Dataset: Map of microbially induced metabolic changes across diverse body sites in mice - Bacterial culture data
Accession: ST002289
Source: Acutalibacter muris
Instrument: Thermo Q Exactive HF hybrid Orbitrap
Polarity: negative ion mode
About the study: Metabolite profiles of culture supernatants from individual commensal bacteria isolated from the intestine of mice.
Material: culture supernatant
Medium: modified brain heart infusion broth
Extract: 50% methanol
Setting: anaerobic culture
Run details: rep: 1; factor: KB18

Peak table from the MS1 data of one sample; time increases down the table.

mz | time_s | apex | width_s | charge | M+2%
203.818 | 327 | 3.5e4 | 3 | - | -
197.807 | 327 | 2.9e4 | 6 | - | -
401.129 | 327 | 2.8e4 | 4 | - | -
335.046 | 327 | 2.6e4 | 5 | - | -
306.069 | 327 | 2.6e4 | 5 | - | -
269.038 | 327 | 2.4e4 | 7 | - | -
195.810 | 327 | 2.3e4 | 6 | - | -
293.993 | 327 | 2.0e4 | 5 | - | -
311.085 | 327 | 1.9e4 | 6 | - | -
560.234 | 327 | 1.9e4 | 3 | - | -
359.912 | 327 | 1.6e4 | 4 | - | -
339.999 | 327 | 1.4e4 | 5 | - | -
455.070 | 327 | 1.4e4 | 4 | - | -
322.978 | 327 | 1.2e4 | 5 | - | -
315.110 | 327 | 1.2e4 | 3 | - | -
381.113 | 327 | 1.1e4 | 5 | - | -
254.991 | 327 | 1.1e4 | 5 | - | -
273.001 | 327 | 1.1e4 | 6 | - | -
143.034 | 328 | 9.5e4 | 7 | - | -
118.050 | 328 | 2.4e4 | 8 | - | -
161.056 | 328 | 2.2e4 | 6 | - | -
182.810 | 328 | 2.2e4 | 8 | - | -
629.265 | 328 | 1.2e4 | 4 | - | -
324.943 | 328 | 1.1e4 | 9 | - | -
330.111 | 329 | 7.7e4 | 3 | 1 | 19
180.812 | 329 | 6.7e4 | 8 | - | -
180.813 | 329 | 6.7e4 | 7 | - | -
344.145 | 329 | 1.5e4 | 5 | - | -
89.040 | 329 | 1.1e4 | 15 | - | -
220.766 | 329 | 6.7e4 | 5 | - | -
226.760 | 329 | 2.6e4 | 5 | - | -
140.985 | 329 | 2.0e4 | 60 | - | -
268.752 | 330 | 1.2e5 | 7 | - | -
260.979 | 330 | 5.6e4 | 6 | - | -
328.150 | 330 | 4.8e4 | 5 | 1 | -
272.748 | 330 | 4.8e4 | 7 | - | -
185.948 | 330 | 1.7e4 | 3 | - | -
443.140 | 330 | 1.4e4 | 4 | - | -
250.738 | 330 | 1.4e4 | 3 | - | -
206.787 | 330 | 1.1e4 | 8 | - | -
146.906 | 330 | 1.1e4 | 4 | - | -
356.127 | 331 | 1.0e5 | 6 | 1 | -
274.056 | 331 | 8.1e4 | 6 | 1 | -
305.080 | 331 | 6.2e4 | 4 | 1 | -
258.981 | 331 | 5.5e4 | 6 | - | -
204.790 | 331 | 5.3e4 | 5 | - | -
265.043 | 331 | 4.5e4 | 4 | - | -
225.087 | 331 | 3.9e4 | 30 | - | -
206.788 | 331 | 3.7e4 | 5 | - | -
208.786 | 331 | 2.6e4 | 5 | - | -
171.029 | 331 | 2.4e4 | 6 | - | -
92.929 | 331 | 2.3e4 | 6 | - | -
290.102 | 331 | 1.8e4 | 6 | - | -
277.154 | 331 | 7.9e4 | 4 | 1 | -
287.123 | 331 | 5.7e4 | 6 | 1 | -
369.176 | 331 | 2.2e4 | 5 | - | -
164.835 | 332 | 6.0e4 | 18 | - | -
222.043 | 332 | 4.0e4 | 5 | - | -
270.145 | 332 | 2.9e4 | 8 | - | -
187.860 | 332 | 2.4e4 | 20 | - | -
260.022 | 332 | 1.2e4 | 5 | - | -
160.843 | 332 | 1.2e4 | 12 | - | -
86.993 | 333 | 5.1e4 | 3 | - | -
139.984 | 333 | 5.0e4 | 4 | - | -
309.069 | 333 | 3.4e4 | 8 | - | -
174.040 | 334 | 6.6e4 | 5 | - | -
196.072 | 334 | 5.8e4 | 5 | - | -
311.157 | 334 | 2.6e4 | 5 | - | -
331.186 | 334 | 2.3e4 | 4 | - | -
328.186 | 334 | 2.1e4 | 3 | - | -
385.150 | 334 | 2.1e4 | 4 | - | -
366.090 | 334 | 1.9e4 | 5 | - | -
388.171 | 334 | 1.8e4 | 5 | - | -
192.944 | 334 | 1.4e4 | 18 | - | -
311.048 | 334 | 1.3e4 | 7 | - | -
324.080 | 334 | 1.1e4 | 6 | - | -
260.087 | 334 | 1.1e4 | 6 | - | -
190.949 | 335 | 3.5e4 | 21 | - | -
353.168 | 335 | 3.3e4 | 4 | - | -
250.059 | 335 | 2.6e4 | 5 | - | -
503.213 | 335 | 2.4e4 | 4 | - | -
423.233 | 335 | 2.3e4 | 4 | - | -
87.003 | 335 | 2.1e4 | 3 | - | -
526.232 | 335 | 2.0e4 | 6 | - | -
386.155 | 335 | 1.6e4 | 4 | - | -
87.001 | 335 | 1.4e4 | 3 | - | -
88.013 | 335 | 1.4e4 | 3 | - | -
566.281 | 335 | 1.3e4 | 5 | - | -
279.147 | 335 | 1.2e4 | 4 | - | -
86.993 | 336 | 1.1e5 | 4 | - | -
146.964 | 336 | 3.1e4 | 19 | - | -
87.015 | 336 | 2.0e4 | 3 | - | -
194.996 | 336 | 1.9e4 | 4 | - | -
373.113 | 336 | 1.8e4 | 16 | - | -
299.098 | 336 | 1.2e4 | 5 | - | -
443.192 | 336 | 1.2e4 | 4 | - | -
183.847 | 336 | 8.7e4 | 25 | - | -
87.023 | 336 | 4.3e4 | 2 | - | -
441.233 | 336 | 2.3e4 | 5 | - | -
275.951 | 336 | 1.4e4 | 5 | - | -
430.254 | 336 | 1.2e4 | 5 | - | -
266.920 | 336 | 1.1e4 | 13 | - | -
230.943 | 336 | 1.1e4 | 5 | - | -
158.846 | 336 | 1.1e4 | 21 | - | -
105.019 | 337 | 7.9e4 | 11 | - | -
264.993 | 337 | 4.9e4 | 17 | - | -
190.887 | 337 | 1.5e4 | 44 | - | -
110.035 | 337 | 1.5e4 | 32 | - | -
288.119 | 337 | 1.3e4 | 4 | - | -
232.959 | 337 | 1.3e4 | 14 | - | -
301.139 | 337 | 1.2e4 | 6 | - | -
188.887 | 337 | 1.1e4 | 37 | - | -
86.792 | 337 | 1.1e4 | 5 | - | -
212.980 | 338 | 9.4e4 | 11 | - | -
227.936 | 338 | 6.5e4 | 14 | - | -
318.959 | 338 | 5.7e4 | 11 | 1 | 38
236.934 | 338 | 4.2e4 | 16 | - | -
392.142 | 338 | 3.4e4 | 4 | - | -
285.081 | 338 | 2.5e4 | 13 | - | -
188.933 | 338 | 2.4e4 | 12 | - | -
482.111 | 338 | 2.1e4 | 15 | - | -
390.124 | 338 | 1.9e4 | 12 | - | -
189.857 | 338 | 1.8e4 | 18 | - | -
295.923 | 338 | 1.4e4 | 18 | - | -
344.936 | 338 | 1.3e4 | 13 | - | -
128.932 | 338 | 1.1e5 | 5 | - | -
199.021 | 338 | 5.3e4 | 16 | - | -
259.092 | 338 | 3.6e4 | 5 | - | -
82.946 | 338 | 2.3e4 | 3 | - | -
322.072 | 338 | 2.0e4 | 36 | - | -
306.998 | 338 | 1.7e4 | 4 | - | -
238.032 | 338 | 1.6e4 | 16 | - | -
130.929 | 338 | 1.6e4 | 3 | - | -
194.006 | 338 | 1.5e4 | 37 | - | -
329.134 | 338 | 1.5e4 | 6 | - | -
386.946 | 338 | 1.4e4 | 12 | - | -
84.943 | 338 | 1.3e4 | 3 | - | -
209.911 | 338 | 1.1e4 | 17 | - | -
406.137 | 338 | 1.1e4 | 3 | - | -
307.003 | 339 | 3.8e4 | 13 | - | -
83.025 | 339 | 3.5e4 | 17 | - | -
227.078 | 339 | 2.0e4 | 5 | - | -
309.013 | 339 | 1.4e4 | 5 | - | -
144.967 | 340 | 9.6e4 | 28 | - | -
372.139 | 340 | 1.8e4 | 4 | - | -
277.935 | 340 | 1.3e4 | 23 | - | -
433.112 | 340 | 1.2e4 | 3 | - | -
342.165 | 340 | 9.4e4 | 5 | 1 | -
87.024 | 340 | 9.0e4 | 3 | - | -
190.017 | 340 | 7.1e4 | 6 | - | -
185.844 | 340 | 5.1e4 | 24 | - | -
291.097 | 340 | 4.7e4 | 6 | - | -
440.101 | 340 | 3.3e4 | 27 | - | -
404.169 | 340 | 2.9e4 | 4 | - | -
146.959 | 340 | 2.3e4 | 18 | - | -
453.208 | 340 | 1.8e4 | 4 | - | -
315.093 | 340 | 1.8e4 | 6 | - | -
112.040 | 340 | 1.5e4 | 6 | - | -
263.139 | 341 | 1.1e5 | 4 | 1 | -
227.049 | 341 | 3.6e4 | 4 | - | -
456.208 | 341 | 3.5e4 | 4 | 1 | -
263.102 | 341 | 2.7e4 | 5 | - | -
87.014 | 341 | 2.1e4 | 10 | - | -
368.192 | 341 | 2.1e4 | 4 | - | -
414.198 | 341 | 1.8e4 | 4 | - | -
425.202 | 342 | 5.0e4 | 5 | 1 | -
376.150 | 342 | 3.9e4 | 4 | - | -
188.056 | 342 | 3.1e4 | 5 | - | -
159.867 | 342 | 2.0e4 | 15 | - | -
216.050 | 342 | 1.9e4 | 6 | - | -
273.144 | 342 | 1.5e4 | 9 | - | -
188.897 | 342 | 1.1e4 | 18 | - | -
116.928 | 342 | 1.0e5 | 3 | - | -
173.056 | 342 | 4.3e4 | 7 | - | -
425.239 | 342 | 3.3e4 | 5 | 1 | -
87.015 | 342 | 1.9e4 | 7 | - | -
244.066 | 342 | 1.8e4 | 14 | - | -
87.004 | 342 | 1.7e4 | 14 | - | -
87.023 | 343 | 1.1e5 | 7 | - | -
270.090 | 343 | 3.5e4 | 11 | - | -
257.113 | 343 | 2.5e4 | 7 | - | -
207.912 | 343 | 2.4e4 | 15 | - | -
332.124 | 344 | 7.7e4 | 5 | 1 | -
228.943 | 344 | 1.4e4 | 18 | - | -
227.076 | 344 | 8.8e4 | 12 | 1 | -
328.150 | 344 | 7.9e4 | 5 | 1 | -
302.925 | 344 | 1.3e4 | 19 | - | -
233.938 | 344 | 1.1e4 | 28 | - | -
116.928 | 345 | 1.0e5 | 26 | - | -
316.959 | 345 | 7.4e4 | 14 | 1 | -
165.891 | 345 | 3.6e4 | 22 | - | -
227.959 | 345 | 3.1e4 | 22 | - | -
272.953 | 345 | 1.9e4 | 16 | - | -
269.969 | 345 | 1.2e4 | 20 | - | -
212.880 | 346 | 1.1e5 | 18 | - | -
222.909 | 346 | 7.4e4 | 22 | - | -
214.877 | 346 | 6.8e4 | 17 | - | -
235.887 | 346 | 6.7e4 | 17 | - | -
264.919 | 346 | 6.2e4 | 17 | - | -
186.933 | 346 | 5.8e4 | 26 | - | -
